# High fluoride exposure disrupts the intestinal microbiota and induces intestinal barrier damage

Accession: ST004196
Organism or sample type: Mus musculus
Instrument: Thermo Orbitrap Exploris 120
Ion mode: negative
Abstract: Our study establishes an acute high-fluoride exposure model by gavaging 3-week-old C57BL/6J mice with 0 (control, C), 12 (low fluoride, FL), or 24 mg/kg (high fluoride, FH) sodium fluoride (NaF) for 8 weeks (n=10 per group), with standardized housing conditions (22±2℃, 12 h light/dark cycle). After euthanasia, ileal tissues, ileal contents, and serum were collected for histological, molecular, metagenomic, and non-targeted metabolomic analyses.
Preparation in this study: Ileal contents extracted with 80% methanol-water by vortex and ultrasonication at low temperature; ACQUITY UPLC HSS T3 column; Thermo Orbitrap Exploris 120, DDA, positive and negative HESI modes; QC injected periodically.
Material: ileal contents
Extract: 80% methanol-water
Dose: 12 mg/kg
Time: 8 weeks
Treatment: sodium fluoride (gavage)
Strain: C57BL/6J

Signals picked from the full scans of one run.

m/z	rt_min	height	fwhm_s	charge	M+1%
721.1084	0.56	9.8e5	2	-	-
789.0956	0.56	9.3e5	1	-	-
730.0727	0.56	7.9e5	2	1	26
613.1403	0.56	7.4e5	2	-	-
857.0829	0.56	6.2e5	2	-	-
798.0604	0.56	6.0e5	2	-	-
749.1147	0.56	5.6e5	2	-	-
925.0703	0.56	5.2e5	2	-	-
622.1043	0.56	4.6e5	3	-	-
805.0687	0.56	4.6e5	2	-	-
374.9053	0.56	4.3e5	2	-	-
326.9024	0.56	4.2e5	2	-	-
817.1012	0.56	4.0e5	2	-	-
442.8927	0.56	3.7e5	1	-	-
824.9701	0.56	1.5e6	2	-	-
873.0575	0.56	5.7e5	2	-	-
447.9927	0.56	5.0e5	3	-	-
562.9888	0.56	4.3e5	2	-	-
737.0820	0.56	4.0e5	2	-	-
866.0468	0.56	3.9e5	2	-	-
882.0213	0.56	3.8e5	2	-	-
941.0446	0.56	3.8e5	2	-	-
704.9702	0.57	2.8e6	2	1	19
772.9574	0.57	2.8e6	2	1	25
756.9833	0.57	2.5e6	2	1	16
629.9732	0.57	2.3e6	2	1	15
717.0021	0.57	1.4e6	2	-	-
892.9578	0.57	9.6e5	2	-	-
394.8894	0.57	5.9e5	2	-	-
814.0327	0.57	5.5e5	2	-	-
782.9092	0.57	5.5e5	2	-	-
852.9776	0.57	4.8e5	2	-	-
746.0460	0.57	4.3e5	2	-	-
816.9010	0.57	4.3e5	1	-	-
901.0628	0.57	4.2e5	2	-	-
832.9570	0.57	3.8e5	1	-	-
636.9828	0.57	3.1e6	2	1	16
493.9984	0.57	3.0e6	3	1	13
568.9954	0.57	2.7e6	2	1	17
501.0079	0.57	2.4e6	3	1	13
840.9444	0.57	2.1e6	2	1	26
792.8579	0.57	1.8e6	2	-	-
908.9316	0.57	1.6e6	2	-	-
876.8190	0.57	1.6e6	2	-	-
697.9604	0.57	1.4e6	2	1	21
380.0053	0.57	1.4e6	3	-	-
765.9465	0.57	1.1e6	2	-	-
924.9062	0.57	1.1e6	2	-	-
976.9192	0.57	1.1e6	2	1	24
244.0310	0.57	1.1e6	3	-	-
784.9903	0.57	9.9e5	2	-	-
365.0333	0.57	9.5e5	3	-	-
698.8641	0.57	8.2e5	2	-	-
766.8517	0.57	8.2e5	1	-	-
824.8876	0.57	8.0e5	1	-	-
790.8922	0.57	7.9e5	2	-	-
756.9016	0.57	7.8e5	1	-	-
944.8064	0.57	7.6e5	1	-	-
849.9070	0.57	7.3e5	2	-	-
638.8642	0.57	6.8e5	1	-	-
866.8687	0.57	6.7e5	1	-	-
992.8946	0.57	6.6e5	2	-	-
850.8127	0.57	5.9e5	1	-	-
516.9820	0.57	5.7e5	2	-	-
892.8755	0.57	5.6e5	1	-	-
722.9069	0.57	5.1e5	1	-	-
858.8789	0.57	4.9e5	1	-	-
866.9501	0.57	4.8e5	1	-	-
806.9502	0.57	4.5e5	1	-	-
845.4250	0.57	4.5e5	1	-	-
960.9460	0.57	4.3e5	2	-	-
778.9774	0.57	4.1e5	2	-	-
918.8829	0.57	4.0e5	1	-	-
762.9184	0.57	3.9e5	1	-	-
777.4388	0.57	3.9e5	2	-	-
680.9275	0.57	3.8e5	1	-	-
719.4018	0.57	3.8e5	2	-	-
885.0903	0.57	3.7e5	2	-	-
808.8317	0.58	3.2e6	2	1	16
581.0278	0.58	2.9e6	3	1	18
561.9858	0.58	2.7e6	3	-	-
529.0144	0.58	2.5e6	2	-	-
577.9596	0.58	2.2e6	2	1	15
509.9722	0.58	2.2e6	2	-	-
649.0149	0.58	2.1e6	2	1	16
645.9469	0.58	1.9e6	2	1	16
433.0207	0.58	1.8e6	3	-	-
720.9436	0.58	1.6e6	2	-	-
713.9339	0.58	1.6e6	2	-	-
892.7931	0.58	1.5e6	2	-	-
788.9312	0.58	1.5e6	2	1	19
312.0182	0.58	1.4e6	3	-	-
856.9189	0.58	1.4e6	2	1	24
781.9202	0.58	1.2e6	2	-	-
652.9563	0.58	1.1e6	2	-	-
800.9634	0.58	1.1e6	2	-	-
714.8387	0.58	1.1e6	1	-	-
223.0524	0.58	1.0e6	4	-	-
706.8511	0.58	9.9e5	1	-	-
664.8706	0.58	9.7e5	1	-	-
584.9691	0.58	9.6e5	2	-	-
729.9074	0.58	9.5e5	2	-	-
748.8322	0.58	9.4e5	1	-	-
690.8308	0.58	9.3e5	1	-	-
395.9792	0.58	9.0e5	2	-	-
680.8452	0.58	8.8e5	1	-	-
661.9203	0.58	7.8e5	2	-	-
736.9138	0.58	7.8e5	2	-	-
782.8255	0.58	7.6e5	2	-	-
872.8903	0.58	7.5e5	1	-	-
764.8883	0.58	7.5e5	1	1	42
732.8588	0.58	7.2e5	2	-	-
860.8446	0.58	7.1e5	2	-	-
804.9014	0.58	6.6e5	1	-	-
774.8382	0.58	6.4e5	1	-	-
798.8823	0.58	6.3e5	2	-	-
842.8262	0.58	6.2e5	1	-	-
668.9257	0.58	6.1e5	1	-	-
463.9666	0.58	6.1e5	2	-	-
800.8446	0.58	5.9e5	1	-	-
940.8782	0.58	5.9e5	1	-	-
646.8518	0.58	5.7e5	2	-	-
850.8955	0.58	5.6e5	1	-	-
917.8954	0.58	5.6e5	1	-	-
865.8831	0.58	5.2e5	2	-	-
833.9330	0.58	5.0e5	2	-	-
832.8736	0.58	5.0e5	1	-	-
976.7541	0.58	4.8e5	1	-	-
796.9124	0.58	4.7e5	1	-	-
730.8943	0.58	4.7e5	1	-	-
816.8184	0.58	4.7e5	1	-	-
770.9044	0.58	4.6e5	1	-	-
882.9253	0.58	4.6e5	1	-	-
706.0651	0.58	4.2e5	2	-	-
515.9802	0.58	4.1e5	2	-	-
748.9140	0.58	4.0e5	2	-	-
830.9067	0.58	3.9e5	1	-	-
697.1020	0.58	3.7e5	2	-	-
461.0269	0.58	2.8e6	2	-	-
824.8059	0.58	2.4e6	2	1	22
597.0015	0.58	2.4e6	2	1	21
393.0394	0.58	2.4e6	2	-	-
664.9887	0.58	2.3e6	2	1	14
441.9848	0.58	1.8e6	3	1	13
732.9763	0.58	1.7e6	2	1	20
636.8183	0.58	1.6e6	2	-	-
568.8313	0.58	1.5e6	2	-	-
373.9974	0.58	1.5e6	3	-	-
704.8055	0.58	1.5e6	1	-	-
772.7932	0.58	1.5e6	1	-	-
325.0524	0.58	1.3e6	3	-	-
840.7803	0.58	1.1e6	1	-	-
908.7660	0.58	1.1e6	1	-	-
280.9076	0.58	1.0e6	2	-	-
680.9623	0.58	1.0e6	2	-	-
196.9465	0.58	9.6e5	2	-	-
816.9396	0.58	8.1e5	1	-	-
748.9511	0.58	7.7e5	1	-	-
797.8942	0.58	7.5e5	2	-	-
544.9882	0.58	7.3e5	2	-	-
960.7810	0.58	7.3e5	1	-	-
593.9334	0.58	7.3e5	2	-	-
790.8118	0.58	6.0e5	1	-	-
638.8166	0.58	4.7e5	1	-	-
936.9383	0.58	4.6e5	2	-	-
794.9507	0.58	4.1e5	1	-	-
819.4192	0.58	3.9e5	1	-	-
710.9914	0.58	3.9e5	1	-	-
500.8435	0.58	1.3e6	2	-	-
731.8955	0.58	1.0e6	1	-	-
257.0652	0.58	9.8e5	2	-	-
612.9755	0.58	9.6e5	1	-	-
306.0100	0.58	8.6e5	2	-	-
260.9979	0.58	8.2e5	2	-	-
238.0230	0.58	7.6e5	2	-	-
525.9459	0.58	6.8e5	2	-	-
432.8566	0.58	6.6e5	1	-	-
477.0010	0.58	6.3e5	2	-	-
884.9274	0.58	5.7e5	2	-	-
327.9919	0.58	5.7e5	3	-	-
409.0134	0.58	5.4e5	1	-	-
350.8928	0.58	4.0e5	1	-	-
443.9713	0.59	3.0e6	1	-	-
527.9326	0.59	2.8e6	1	-	-
335.0076	0.59	2.5e6	1	-	-
459.9452	0.59	2.5e6	1	-	-
511.9584	0.59	2.2e6	1	-	-
323.9707	0.59	2.2e6	1	-	-
402.9948	0.59	2.0e6	1	-	-
595.9200	0.59	1.7e6	1	-	-
486.9565	0.59	1.6e6	1	-	-
470.9830	0.59	1.6e6	1	-	-
418.9687	0.59	1.3e6	1	-	-
475.9199	0.59	8.3e5	1	-	-
530.0182	0.59	6.3e5	2	-	-
328.9852	0.59	4.9e5	2	-	-
267.0204	0.59	3.0e6	1	-	-
289.9864	0.59	2.6e6	1	-	-
327.9689	0.59	2.3e6	1	-	-
417.0104	0.59	2.1e6	1	-	-
357.9733	0.59	1.6e6	1	-	-
364.9970	0.59	1.5e6	1	-	-
305.9603	0.59	1.4e6	1	-	-
462.0309	0.59	9.1e5	2	-	-
394.0442	0.59	9.0e5	1	-	-
368.1152	0.59	8.6e5	1	-	-
349.0732	0.59	5.8e5	1	-	-
259.9816	0.60	2.3e6	1	-	-
194.1030	0.60	1.8e6	1	-	-
340.0728	0.60	1.7e6	1	-	-
237.9730	0.60	1.6e6	1	-	-
326.0573	0.60	1.5e6	1	-	-
319.0186	0.60	1.5e6	1	-	-
322.1126	0.60	1.2e6	1	-	-
300.1286	0.60	1.1e6	2	-	-
295.1017	0.60	1.1e6	1	-	-
328.1230	0.60	1.0e6	1	-	-
254.0252	0.60	8.6e5	1	-	-
297.0099	0.60	8.5e5	1	-	-
414.0165	0.60	7.4e5	1	-	-
294.0160	0.60	5.7e5	1	-	-
341.1544	0.60	5.6e5	1	-	-
253.1400	0.60	5.0e5	1	-	-
301.0081	0.60	2.9e6	1	-	-
214.0328	0.60	2.8e6	1	-	-
236.0147	0.60	1.9e6	1	-	-
322.0624	0.60	1.7e6	1	-	-
338.9906	0.60	1.6e6	1	-	-
360.0449	0.60	1.6e6	1	-	-
313.1123	0.60	1.3e6	2	-	-
320.1001	0.60	1.2e6	1	-	-
242.0753	0.60	1.1e6	1	-	-
267.0056	0.60	1.0e6	1	-	-
448.0043	0.60	1.0e6	1	-	-
309.0307	0.60	1.0e6	1	-	-
425.0383	0.60	8.8e5	1	-	-
316.9818	0.60	8.8e5	1	-	-
334.1248	0.60	7.7e5	1	-	-
251.9887	0.60	5.7e5	1	-	-
339.0200	0.60	4.3e5	1	-	-
489.1349	0.60	4.2e5	1	-	-
315.0237	0.61	3.1e6	1	-	-
74.0246	0.61	2.7e6	1	-	-
314.0963	0.61	2.1e6	1	-	-
295.0000	0.61	1.8e6	2	-	-
323.0465	0.61	1.8e6	1	-	-
448.0610	0.61	1.7e6	1	-	-
325.1244	0.61	1.6e6	1	-	-
360.1436	0.61	1.6e6	2	-	-
311.1089	0.61	1.4e6	1	-	-
287.0853	0.61	1.4e6	1	-	-
439.0540	0.61	1.3e6	1	-	-
573.0188	0.61	1.3e6	1	-	-
434.0452	0.61	1.1e6	1	-	-
462.0193	0.61	1.0e6	1	-	-
441.9965	0.61	1.0e6	1	-	-
343.1225	0.61	9.8e5	1	-	-
317.0389	0.61	8.5e5	1	-	-
125.0066	0.61	8.3e5	3	-	-
587.0346	0.61	8.2e5	1	-	-
484.0570	0.61	8.0e5	1	-	-
329.1071	0.61	7.9e5	1	-	-
330.9979	0.61	7.0e5	1	-	-
368.1664	0.61	6.9e5	1	-	-
123.0197	0.61	5.7e5	2	-	-
114.0194	0.61	5.2e5	4	-	-
303.0227	0.61	4.9e5	1	-	-
302.1462	0.61	4.8e5	1	-	-
274.1403	0.61	4.7e5	7	-	-
306.1412	0.61	4.7e5	1	-	-
476.1017	0.61	4.6e5	1	-	-
386.0120	0.61	4.3e5	1	-	-
440.0381	0.61	3.0e6	2	-	-
321.0842	0.61	2.1e6	2	-	-
564.9962	0.61	1.9e6	1	-	-
304.0700	0.61	1.8e6	3	-	-
433.9734	0.61	1.6e6	1	-	-
309.0157	0.61	1.4e6	2	-	-
374.1592	0.61	1.4e6	2	-	-
189.0512	0.61	1.3e6	2	-	-
468.0806	0.61	1.1e6	1	-	-
337.0621	0.61	1.0e6	1	-	-
307.1251	0.61	1.0e6	2	-	-
558.9881	0.61	9.6e5	1	-	-
456.0112	0.61	9.2e5	1	-	-
580.9701	0.61	8.6e5	2	-	-
115.0034	0.61	8.3e5	2	-	-
646.1143	0.61	7.9e5	1	-	-
354.1159	0.61	6.9e5	1	-	-
570.1288	0.61	6.5e5	2	-	-
690.0108	0.61	6.4e5	1	-	-
265.0670	0.61	6.4e5	2	-	-
288.9739	0.61	5.8e5	2	-	-
793.0430	0.61	5.4e5	1	-	-
331.0542	0.61	5.1e5	1	-	-
445.1148	0.61	5.0e5	1	-	-
411.9911	0.61	4.7e5	1	-	-
79.9577	0.61	4.3e5	5	-	-
133.0271	0.61	4.3e5	1	-	-
398.0135	0.61	4.2e5	1	-	-
654.1411	0.61	4.2e5	4	-	-
189.0043	0.61	3.9e5	2	-	-
88.0402	0.62	2.7e6	4	-	-
239.0161	0.62	2.2e6	4	-	-
646.0467	0.62	1.7e6	1	-	-
257.0445	0.62	1.5e6	3	-	-
624.1319	0.62	1.2e6	2	-	-
321.1408	0.62	1.2e6	2	-	-
602.1500	0.62	1.2e6	1	-	-
205.0825	0.62	8.8e5	2	-	-
175.0720	0.62	8.8e5	2	-	-
462.0760	0.62	8.8e5	1	-	-
771.0606	0.62	8.7e5	1	-	-
668.0282	0.62	8.3e5	1	-	-
203.0200	0.62	8.0e5	2	-	-
749.0803	0.62	7.9e5	2	-	-
225.9860	0.62	6.6e5	2	-	-
548.1471	0.62	6.1e5	2	-	-
350.9999	0.62	6.0e5	2	-	-
571.1127	0.62	5.9e5	2	-	-
537.0060	0.62	5.8e5	1	-	-
330.9587	0.62	5.5e5	1	-	-
475.9579	0.62	5.3e5	1	-	-
364.0300	0.62	4.9e5	4	-	-
202.0829	0.62	4.4e5	3	-	-
648.0436	0.62	4.3e5	1	-	-
336.9846	0.62	4.2e5	1	-	-
147.0427	0.62	4.1e5	3	-	-
131.0823	0.62	2.6e6	3	-	-
423.1326	0.62	2.3e6	2	-	-
624.0646	0.62	2.2e6	2	1	30
189.9884	0.62	2.0e6	4	-	-
374.0356	0.62	2.0e6	2	1	15
206.0011	0.62	1.6e6	4	-	-
217.0477	0.62	1.3e6	2	-	-
102.0558	0.62	1.2e6	2	-	-
328.9618	0.62	1.2e6	2	-	-
264.0401	0.62	1.1e6	4	-	-
181.0381	0.62	8.9e5	3	-	-
275.0533	0.62	8.6e5	3	-	-
312.0929	0.62	7.4e5	2	-	-
549.1307	0.62	6.8e5	2	-	-
167.0225	0.62	6.0e5	2	-	-
727.1638	0.62	4.8e5	1	-	-
477.1352	0.62	4.7e5	2	-	-
125.0042	0.62	4.3e5	3	-	-
379.0429	0.62	4.2e5	1	-	-
219.0450	0.62	3.8e5	1	-	-
183.9626	0.63	2.0e6	4	-	-
128.0350	0.63	1.8e6	3	-	-
263.0831	0.63	1.3e6	3	-	-
472.0124	0.63	1.3e6	3	-	-
326.1084	0.63	1.2e6	2	-	-
326.0721	0.63	7.8e5	2	-	-
334.0951	0.63	6.7e5	3	-	-
111.0197	0.63	6.2e5	3	-	-
368.9802	0.63	5.6e5	1	-	-
295.0375	0.63	5.2e5	3	-	-
183.0352	0.63	4.7e5	1	-	-
597.0270	0.63	4.7e5	1	-	-
219.9779	0.63	4.6e5	2	-	-
410.1260	0.63	4.5e5	3	-	-
390.9616	0.63	4.0e5	4	-	-
400.0456	0.63	3.9e5	3	-	-
245.0427	0.63	2.9e6	3	1	11
165.0400	0.63	1.8e6	3	-	-
260.0882	0.63	1.7e6	4	-	-
358.0915	0.63	1.5e6	3	-	-
527.0874	0.63	1.4e6	2	-	-
340.0310	0.63	9.1e5	4	-	-
232.0464	0.63	8.4e5	4	-	-
219.0981	0.63	7.6e5	2	-	-
362.0664	0.63	5.9e5	6	-	-
187.0375	0.63	5.8e5	2	-	-
320.0649	0.63	5.1e5	4	-	-
632.1172	0.63	5.1e5	1	-	-
189.0876	0.63	5.0e5	3	-	-
366.0254	0.63	4.8e5	4	-	-
232.0932	0.63	4.0e5	4	-	-
340.0878	0.63	3.9e5	2	-	-
325.0838	0.63	3.8e5	1	-	-
318.0491	0.64	3.0e6	3	-	-
253.0494	0.64	2.6e6	5	-	-
399.1181	0.64	2.5e6	2	1	14
244.0222	0.64	1.7e6	4	-	-
630.1198	0.64	1.6e6	2	-	-
360.0691	0.64	1.5e6	3	-	-
328.0809	0.64	1.3e6	3	-	-
113.0242	0.64	1.3e6	3	-	-
272.0536	0.64	9.1e5	3	-	-
272.0643	0.64	8.7e5	4	-	-
652.1016	0.64	7.4e5	2	-	-
209.0805	0.64	7.2e5	4	-	-
250.0926	0.64	7.0e5	3	-	-
575.0116	0.64	5.0e5	4	-	-
252.0542	0.64	4.9e5	2	-	-
381.0631	0.64	4.9e5	2	-	-
350.0632	0.64	4.5e5	3	-	-
399.1542	0.64	4.0e5	3	-	-
225.0547	0.64	4.0e5	3	-	-
